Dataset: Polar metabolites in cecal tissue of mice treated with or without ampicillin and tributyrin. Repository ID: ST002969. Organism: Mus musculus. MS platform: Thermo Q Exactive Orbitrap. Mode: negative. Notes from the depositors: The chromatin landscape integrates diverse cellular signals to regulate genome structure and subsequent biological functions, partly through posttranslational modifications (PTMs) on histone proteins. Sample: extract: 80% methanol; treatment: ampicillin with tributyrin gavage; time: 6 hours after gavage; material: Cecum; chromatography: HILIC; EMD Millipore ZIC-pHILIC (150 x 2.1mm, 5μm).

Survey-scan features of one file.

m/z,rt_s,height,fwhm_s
94.005,148,4.8e4,13
149.047,148,4.2e4,14
121.041,148,4.1e4,13
172.063,148,3.7e4,14
871.534,149,3.8e5,14
843.540,149,3.5e5,7
847.534,149,3.3e5,18
592.364,149,1.7e5,13
869.517,149,1.0e5,15
607.385,149,9.3e4,16
455.265,149,8.3e4,13
505.257,149,6.2e4,11
655.471,149,5.3e4,11
256.101,150,1.2e5,11
61.008,150,1.0e5,7
273.134,150,5.3e4,13
193.123,150,4.6e4,9
593.370,151,2.4e5,16
495.279,151,1.4e5,16
463.289,151,5.7e4,9
617.406,151,5.3e4,13
114.936,152,8.2e4,7
207.070,152,5.5e4,7
848.543,152,2.8e5,25
821.520,152,1.2e5,20
845.517,152,8.1e4,20
657.487,152,7.7e4,27
866.590,152,7.5e4,11
829.490,152,7.3e4,13
714.545,152,7.0e4,9
868.608,152,5.8e4,24
467.299,152,4.6e4,11
723.981,152,4.3e4,11
59.014,154,1.5e5,11
236.078,154,8.4e4,11
188.111,154,5.2e4,9
699.494,154,2.8e5,29
515.305,154,1.7e5,18
744.519,154,1.7e5,14
806.499,154,1.6e5,24
732.564,154,1.4e5,24
782.499,154,1.1e5,20
841.578,154,1.1e5,22
872.602,154,8.7e4,18
480.310,154,4.9e4,7
169.123,156,2.7e5,9
253.144,156,1.9e5,11
313.238,156,1.3e5,16
349.002,156,1.2e5,11
249.032,156,8.3e4,7
315.254,156,8.1e4,13
71.014,156,7.8e4,34
211.134,156,7.0e4,13
387.025,156,6.4e4,11
211.084,156,3.9e4,27
842.592,156,2.1e5,27
479.160,156,1.6e5,20
805.490,156,1.5e5,16
476.278,156,1.3e5,13
623.380,156,6.6e4,9
819.508,156,6.6e4,11
209.095,158,1.0e5,9
60.979,158,5.1e4,7
215.129,158,3.8e4,13
855.659,158,2.6e5,23
637.396,158,1.2e5,18
871.657,158,9.1e4,18
694.430,158,8.8e4,20
525.140,158,5.3e4,11
683.502,158,4.9e4,9
780.557,158,4.9e4,13
730.480,158,3.7e4,11
202.054,159,2.7e5,9
199.043,159,2.6e5,9
240.994,159,5.7e4,11
315.197,159,3.7e4,15
167.108,159,3.7e4,18
758.498,160,2.8e5,20
552.300,160,9.3e4,14
688.547,160,8.2e4,11
774.586,160,7.5e4,13
635.416,160,7.0e4,13
726.457,160,6.3e4,13
867.558,160,6.1e4,11
841.541,160,5.5e4,11
152.035,161,9.2e4,11
135.045,161,7.6e4,14
243.196,161,7.5e4,13
260.107,161,5.2e4,9
104.026,161,3.7e4,11
857.675,161,2.5e5,20
575.359,161,1.9e5,13
871.589,161,1.1e5,11
737.532,161,7.4e4,14
675.487,161,6.1e4,22
554.290,161,5.8e4,7
679.471,161,4.2e4,7
457.226,161,3.9e4,9
221.082,163,2.2e5,7
155.108,163,1.5e5,13
